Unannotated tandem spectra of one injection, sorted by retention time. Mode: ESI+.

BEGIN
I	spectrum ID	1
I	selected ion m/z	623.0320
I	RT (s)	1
mz	RA
125.967	42
289.932	60
329.947	41
331.944	102
333.941	47
351.952	83
353.947	42
393.963	199
413.970	133
415.967	119
455.983	196
457.978	75
475.991	197
477.985	384
540.004	947
541.006	107
558.016	296
623.032	999
END

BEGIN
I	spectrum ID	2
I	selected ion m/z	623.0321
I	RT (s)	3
mz	RA
289.930	51
331.945	92
351.951	63
393.964	174
413.971	117
415.966	117
455.983	143
457.979	58
475.989	191
477.985	332
478.983	39
540.004	834
541.004	97
558.014	260
623.032	999
END

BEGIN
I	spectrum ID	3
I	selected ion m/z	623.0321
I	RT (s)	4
mz	RA
289.930	63
331.944	83
333.941	38
351.952	56
393.964	189
413.970	95
415.966	128
455.983	145
457.978	53
475.990	196
477.986	323
478.987	43
540.004	855
541.006	85
558.015	261
623.032	999
END

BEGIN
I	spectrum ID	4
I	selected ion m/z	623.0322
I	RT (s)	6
mz	RA
289.931	51
331.944	92
351.950	62
393.964	163
413.970	116
415.966	111
455.983	137
457.978	47
475.989	150
477.985	292
478.985	41
540.004	825
541.006	96
558.013	254
623.032	999
END

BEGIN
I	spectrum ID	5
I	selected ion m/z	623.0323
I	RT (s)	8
mz	RA
289.932	57
331.944	74
351.952	61
393.965	156
413.972	125
415.965	114
455.982	147
457.980	66
475.989	177
477.985	341
540.005	843
541.006	79
558.015	290
623.031	999
END

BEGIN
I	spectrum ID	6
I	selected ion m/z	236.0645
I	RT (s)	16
mz	RA
86.031	200
87.015	174
97.001	161
98.033	130
112.049	57
116.045	43
118.994	39
128.046	111
132.042	54
148.989	382
162.021	999
163.023	65
164.049	193
177.047	367
182.062	308
200.073	178
218.086	273
236.062	110
END

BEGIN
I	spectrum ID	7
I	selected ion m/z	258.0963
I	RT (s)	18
mz	RA
71.042	25
86.068	245
87.072	11
98.957	142
104.081	712
105.084	34
124.015	206
124.976	999
125.018	14
125.979	15
142.988	17
166.043	126
171.042	12
184.055	578
185.057	24
258.096	52
END

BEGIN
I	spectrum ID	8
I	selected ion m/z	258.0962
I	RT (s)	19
mz	RA
71.042	32
86.068	266
87.071	12
98.957	159
104.080	670
105.084	30
124.015	258
124.976	999
125.017	13
125.980	18
142.988	16
166.042	148
171.044	11
184.055	555
185.058	23
258.096	52
END

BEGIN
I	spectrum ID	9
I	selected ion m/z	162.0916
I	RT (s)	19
mz	RA
60.051	28
70.034	30
84.015	27
85.000	439
97.001	11
98.033	39
99.017	11
102.028	17
102.065	739
103.012	698
103.066	27
104.015	12
112.999	14
116.045	246
117.047	14
138.938	19
156.956	13
162.092	999
END

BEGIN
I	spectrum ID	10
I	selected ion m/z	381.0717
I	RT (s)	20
mz	RA
86.031	122
114.029	208
126.029	188
128.047	134
130.025	102
133.026	110
138.034	168
142.031	105
168.045	115
173.020	111
174.058	266
200.073	97
201.020	323
233.046	999
236.135	493
245.100	162
301.077	91
379.078	709
END

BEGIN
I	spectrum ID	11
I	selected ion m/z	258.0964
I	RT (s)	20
mz	RA
71.042	26
85.000	14
86.068	249
87.071	18
98.957	139
104.081	679
105.084	25
124.015	542
124.975	999
125.018	30
125.980	17
126.980	11
142.987	17
166.043	122
171.043	26
184.054	582
185.056	35
258.095	55
END

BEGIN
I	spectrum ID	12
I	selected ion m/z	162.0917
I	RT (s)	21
mz	RA
70.022	46
70.982	72
84.014	45
84.999	434
98.031	75
102.027	117
102.065	629
103.013	477
103.066	50
112.999	74
116.045	245
117.033	81
130.041	142
162.092	999
END

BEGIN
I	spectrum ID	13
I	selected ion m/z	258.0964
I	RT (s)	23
mz	RA
86.068	320
98.956	110
104.080	737
112.025	36
116.046	92
124.015	460
124.975	999
125.018	72
125.981	52
130.028	60
140.050	30
147.055	33
155.049	26
166.043	106
171.043	136
184.054	469
195.095	35
258.094	67
END

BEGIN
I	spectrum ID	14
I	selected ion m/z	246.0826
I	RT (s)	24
mz	RA
70.034	234
86.032	459
87.015	323
97.002	999
98.033	453
113.009	350
114.030	401
116.046	221
136.053	388
140.048	324
144.079	283
152.049	362
164.049	487
180.045	201
182.061	909
182.100	268
200.075	248
200.111	639
END

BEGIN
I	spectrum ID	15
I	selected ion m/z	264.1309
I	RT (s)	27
mz	RA
85.000	164
86.068	68
87.003	131
97.001	53
98.069	72
99.017	39
114.030	53
126.032	42
128.083	117
131.034	233
144.043	63
182.098	334
200.110	999
201.114	73
210.096	41
218.122	41
228.107	252
246.120	106
END

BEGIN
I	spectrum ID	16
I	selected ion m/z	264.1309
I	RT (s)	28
mz	RA
85.000	322
86.068	67
87.003	156
88.011	54
97.000	54
114.029	72
116.044	59
126.031	48
128.084	110
131.034	232
144.043	69
144.079	70
182.098	269
200.111	999
201.115	104
218.121	59
228.107	245
246.118	85
END

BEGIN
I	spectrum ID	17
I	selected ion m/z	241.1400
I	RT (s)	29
mz	RA
84.052	76
84.930	25
100.084	18
110.983	19
114.031	19
116.076	18
122.046	41
124.018	26
128.083	56
144.081	48
152.049	30
154.066	21
168.083	18
176.044	17
182.073	29
196.078	124
213.143	29
241.139	999
END

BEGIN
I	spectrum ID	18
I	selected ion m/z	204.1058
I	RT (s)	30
mz	RA
69.040	173
70.035	44
82.035	13
84.999	18
86.069	23
90.027	82
96.018	13
98.069	747
101.073	12
102.028	36
115.934	11
116.044	44
116.085	31
133.052	12
139.011	19
144.079	16
158.096	999
159.101	33
END

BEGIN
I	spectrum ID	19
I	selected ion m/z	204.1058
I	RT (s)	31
mz	RA
69.039	112
70.035	76
71.038	17
74.029	17
84.016	37
85.060	32
86.066	23
88.011	26
90.026	117
98.069	942
99.072	34
102.027	34
114.029	57
116.047	31
116.082	46
142.027	31
158.096	999
159.100	46
END

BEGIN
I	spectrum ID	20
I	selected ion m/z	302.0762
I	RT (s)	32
mz	RA
68.019	28
72.997	16
84.016	196
96.017	58
114.029	999
115.016	11
115.033	39
120.055	11
142.027	880
143.031	47
170.026	38
202.054	12
256.072	30
258.018	15
302.077	37
END

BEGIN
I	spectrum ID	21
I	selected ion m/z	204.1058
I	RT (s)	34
mz	RA
68.018	49
69.038	49
70.036	16
84.016	114
88.011	39
90.028	25
96.017	64
98.069	486
99.075	15
101.069	15
102.028	115
114.030	196
116.046	57
116.082	39
128.045	14
142.028	59
158.096	999
159.098	63
END

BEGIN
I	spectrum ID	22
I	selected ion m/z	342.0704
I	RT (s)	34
mz	RA
84.999	48
120.056	121
132.056	60
144.057	41
166.066	51
168.045	32
173.020	44
178.067	30
210.020	283
234.069	25
237.148	29
252.034	35
262.092	60
308.103	38
314.074	37
324.055	43
340.139	61
342.070	999
END

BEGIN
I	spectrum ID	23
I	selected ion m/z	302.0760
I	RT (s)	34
mz	RA
68.018	46
84.016	201
86.068	36
96.019	50
102.028	16
114.029	999
115.033	38
116.045	22
142.027	962
143.033	28
156.047	21
158.097	60
170.026	19
224.043	17
242.052	16
256.068	28
258.018	16
302.074	17
END

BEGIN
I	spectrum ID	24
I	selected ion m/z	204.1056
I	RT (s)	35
mz	RA
69.040	11
74.030	15
88.011	111
98.069	311
99.073	12
101.069	17
102.028	117
114.028	24
116.046	82
158.096	999
159.099	45
END

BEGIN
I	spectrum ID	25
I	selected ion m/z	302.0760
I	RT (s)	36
mz	RA
68.019	58
84.016	399
96.015	45
102.029	44
114.029	999
115.016	48
120.056	50
142.001	56
142.027	905
143.032	46
158.096	198
166.102	45
168.079	70
212.007	45
228.108	62
236.105	70
264.096	55
302.076	59
END

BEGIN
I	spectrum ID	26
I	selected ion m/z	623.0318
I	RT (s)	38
mz	RA
269.924	40
289.930	43
331.944	81
351.951	47
393.963	183
413.971	109
415.967	103
455.983	145
457.980	57
475.990	175
477.985	324
540.004	879
541.004	90
558.015	282
623.032	999
END

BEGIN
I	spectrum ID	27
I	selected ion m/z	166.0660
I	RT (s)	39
mz	RA
77.010	113
79.023	35
84.931	176
91.026	92
93.043	96
95.022	26
103.027	863
104.030	89
105.018	53
107.025	23
120.056	999
121.060	98
END

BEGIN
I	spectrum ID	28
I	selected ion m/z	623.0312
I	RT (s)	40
mz	RA
289.931	57
331.944	115
351.952	68
353.947	38
393.964	187
395.959	39
413.971	124
415.967	118
455.982	165
457.978	58
475.990	159
477.985	311
540.003	856
541.005	100
558.016	261
623.032	999
END

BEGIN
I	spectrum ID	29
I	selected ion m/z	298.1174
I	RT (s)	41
mz	RA
87.002	100
91.027	236
103.027	138
114.031	63
120.054	284
130.040	170
131.031	261
132.058	226
144.059	162
156.061	92
162.070	134
166.067	89
170.075	78
216.087	228
234.097	999
235.099	78
262.093	390
280.110	129
END

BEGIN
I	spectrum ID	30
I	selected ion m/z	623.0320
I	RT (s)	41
mz	RA
289.932	70
331.945	101
333.942	39
351.952	74
353.948	46
393.964	212
413.970	117
415.966	134
455.984	162
457.979	53
475.991	204
477.986	361
540.004	885
541.005	96
558.015	300
623.032	999
END

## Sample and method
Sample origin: Trametes versicolor
Instrument: impact HD
This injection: material: mushroom fruiting body tissue; setting: wild collected, mushroom festival, rural; extract: methanol
Data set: Mount Pisgah Mushrooms 2019 Samples
